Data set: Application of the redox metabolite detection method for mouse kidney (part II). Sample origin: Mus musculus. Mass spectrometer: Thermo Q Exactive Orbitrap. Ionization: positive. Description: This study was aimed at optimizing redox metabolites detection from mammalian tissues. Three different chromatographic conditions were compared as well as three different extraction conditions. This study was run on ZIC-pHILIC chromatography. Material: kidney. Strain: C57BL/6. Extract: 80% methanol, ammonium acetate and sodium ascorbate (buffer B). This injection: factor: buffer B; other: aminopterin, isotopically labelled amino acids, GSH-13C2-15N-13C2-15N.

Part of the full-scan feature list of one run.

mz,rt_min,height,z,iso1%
933.638,14.61,4.3e4,-,-
175.110,14.66,7.8e4,-,-
162.907,14.68,1.6e5,-,-
122.006,14.68,6.9e4,-,-
991.553,14.68,6.9e4,-,-
154.948,14.68,5.5e4,-,-
403.233,14.68,5.2e4,-,-
252.123,14.68,4.0e4,-,-
221.931,14.68,3.9e4,-,-
380.241,14.68,3.7e4,-,-
318.900,14.68,3.7e4,-,-
197.101,14.71,2.2e5,-,-
96.957,14.71,1.0e5,-,-
184.130,14.71,7.0e4,-,-
244.191,14.71,4.0e4,-,-
258.110,14.73,2.1e5,-,-
184.889,14.73,1.3e5,-,-
219.083,14.73,8.1e4,-,-
70.065,14.73,6.7e4,-,-
100.024,14.73,6.0e4,-,-
238.180,14.73,4.6e4,-,-
106.086,14.73,4.1e4,-,-
176.116,14.76,3.5e5,-,-
130.097,14.76,8.4e4,-,-
224.881,14.76,6.0e4,-,-
218.864,14.76,5.3e4,-,-
237.909,14.76,4.7e4,-,-
184.124,14.78,2.4e5,-,-
178.903,14.78,3.9e4,-,-
158.092,14.81,1.0e5,-,-
464.373,14.81,4.9e4,-,-
207.109,14.81,4.9e4,-,-
436.342,14.81,4.0e4,-,-
344.892,14.81,3.9e4,-,-
156.102,14.81,3.7e4,-,-
115.964,14.83,7.0e4,-,-
317.149,14.86,5.9e4,-,-
218.895,14.86,4.3e4,-,-
125.107,14.86,3.7e4,-,-
881.606,14.91,4.6e4,-,-
197.154,14.96,4.5e4,-,-
229.235,14.96,3.7e4,-,-
187.133,14.98,4.1e4,-,-
156.138,14.98,4.0e4,-,-
991.803,14.98,4.0e4,-,-
314.147,14.98,3.9e4,-,-
189.135,15.33,6.9e4,-,-
132.077,15.43,1.2e5,-,-
104.107,15.48,4.1e4,-,-
407.269,15.50,4.7e4,-,-
162.112,15.53,1.3e5,-,-
205.068,15.53,6.3e4,-,-
284.149,15.58,3.7e4,-,-
193.122,15.63,3.8e4,-,-
258.110,15.90,2.2e5,-,-
117.960,16.10,4.0e4,-,-
179.064,16.43,4.8e4,-,-
234.134,16.68,3.8e4,-,-
130.933,16.78,5.6e4,-,-
120.102,16.80,9.8e4,-,-
113.107,17.00,4.2e5,-,-
453.903,17.00,4.2e4,-,-
156.991,17.05,3.9e4,-,-
352.921,17.10,9.1e4,-,-
346.982,17.13,1.5e5,-,-
220.177,17.15,4.0e4,-,-
374.063,17.35,3.8e4,-,-
352.937,17.38,4.0e4,-,-
311.945,17.48,1.3e5,-,-
252.123,17.48,3.7e4,-,-
230.175,17.50,3.8e4,-,-
173.117,17.53,3.9e4,-,-
185.941,17.58,3.9e4,-,-
181.939,17.70,1.1e5,-,-
183.939,17.73,3.8e4,-,-
373.945,17.78,5.2e4,-,-
259.916,17.80,4.8e4,-,-
234.967,17.82,4.8e4,-,-
452.881,17.85,7.5e4,-,-
113.107,17.87,4.6e5,-,-
234.951,17.95,4.3e4,-,-
274.994,17.97,6.1e4,-,-
119.086,18.00,3.9e5,-,-
277.957,18.00,5.7e4,-,-
256.983,18.07,6.2e4,-,-
119.086,18.17,3.7e5,-,-
179.990,18.20,5.0e4,-,-
269.004,18.22,4.7e4,-,-
106.086,18.22,3.7e4,-,-
340.268,18.27,4.7e4,-,-
189.148,18.30,4.1e4,-,-
174.001,18.32,2.5e5,-,-
155.990,18.50,1.1e5,-,-
156.150,18.50,7.1e4,-,-
157.097,18.50,4.0e4,-,-
339.264,18.52,2.3e5,-,-
126.066,18.52,8.6e4,-,-
251.978,18.52,8.1e4,-,-
170.093,18.52,4.7e4,-,-
170.117,18.52,4.4e4,-,-
351.937,18.55,2.9e5,-,-
375.937,18.55,8.4e4,-,-
257.967,18.57,1.3e5,-,-
378.900,18.57,1.0e5,-,-
250.994,18.57,8.8e4,-,-
376.900,18.57,4.4e4,-,-
273.960,18.60,3.1e5,-,-
418.893,18.60,1.3e5,1,17
197.017,18.60,1.1e5,-,-
412.850,18.60,5.7e4,-,-
233.967,18.62,3.3e5,-,-
198.001,18.62,1.7e5,-,-
119.086,18.65,4.2e5,-,-
337.940,18.65,3.8e4,-,-
274.944,18.67,2.8e5,-,-
297.960,18.70,1.0e5,-,-
194.165,18.70,6.0e4,-,-
219.983,18.70,5.4e4,-,-
152.118,18.72,7.0e4,-,-
236.897,18.72,5.2e4,-,-
140.107,18.72,4.2e4,-,-
202.068,18.75,5.0e4,-,-
120.972,18.77,9.2e4,-,-
226.191,18.77,7.8e4,-,-
400.883,18.77,5.8e4,-,-
374.903,18.80,3.4e5,-,-
256.933,18.80,3.9e4,-,-
438.841,18.82,7.0e4,-,-
168.149,18.82,5.2e4,-,-
312.891,18.82,3.9e4,-,-
274.959,18.90,4.2e4,-,-
300.923,18.92,7.8e4,-,-
375.903,18.92,5.7e4,-,-
758.221,18.95,4.8e4,-,-
322.905,18.95,4.1e4,-,-
456.815,18.95,3.7e4,-,-
196.967,18.97,1.5e5,-,-
162.929,19.00,3.0e5,-,-
260.912,19.00,4.0e4,-,-
538.840,19.00,3.7e4,-,-
154.134,19.02,3.7e4,-,-
340.916,19.05,1.3e5,-,-
334.873,19.05,6.1e4,-,-
178.956,19.05,5.8e4,-,-
440.875,19.05,5.2e4,-,-
297.925,19.05,4.4e4,-,-
457.158,19.05,4.0e4,-,-
416.872,19.05,3.8e4,-,-
422.864,19.07,1.2e5,-,-
195.983,19.07,7.8e4,-,-
296.926,19.10,3.6e5,-,-
338.894,19.10,3.9e4,-,-
462.857,19.12,4.7e4,-,-
213.185,19.12,3.8e4,-,-
362.898,19.15,2.1e5,-,-
136.950,19.15,1.4e5,-,-
400.857,19.15,7.8e4,-,-
169.086,19.15,5.2e4,-,-
262.938,19.15,3.9e4,-,-
300.897,19.17,4.6e4,-,-
188.942,19.17,4.3e4,-,-
186.944,19.22,1.9e5,-,-
528.830,19.22,6.4e4,-,-
202.933,19.22,4.5e4,-,-
266.914,19.22,3.7e4,-,-
218.949,19.25,2.5e5,-,-
224.881,19.25,9.2e4,-,-
406.888,19.25,7.4e4,-,-
186.912,19.25,5.9e4,-,-
328.910,19.25,5.8e4,-,-
322.879,19.25,4.5e4,-,-
440.838,19.25,3.7e4,-,-
240.930,19.25,3.7e4,-,-
202.921,19.27,4.2e5,-,-
226.936,19.27,1.7e5,1,16
366.869,19.27,1.0e5,-,-
450.851,19.27,7.1e4,-,-
384.880,19.27,6.4e4,-,-
226.904,19.27,5.9e4,-,-
242.914,19.27,5.8e4,-,-
388.851,19.27,5.5e4,-,-
280.911,19.27,5.1e4,-,-
472.833,19.27,5.0e4,-,-
572.792,19.27,4.5e4,-,-
466.828,19.27,3.8e4,-,-
268.893,19.30,3.5e5,-,-
308.885,19.30,2.7e5,-,-
292.908,19.30,1.5e5,-,-
330.845,19.30,6.0e4,-,-
494.815,19.30,4.5e4,-,-
284.920,19.32,9.5e4,-,-
266.897,19.32,4.7e4,-,-
374.857,19.35,2.5e5,-,-
414.850,19.35,1.8e5,-,-
398.872,19.35,1.2e5,-,-
358.880,19.35,1.2e5,-,-
478.839,19.35,7.3e4,-,-
538.805,19.35,6.0e4,-,-
644.770,19.35,5.7e4,-,-
265.179,19.35,4.4e4,-,-
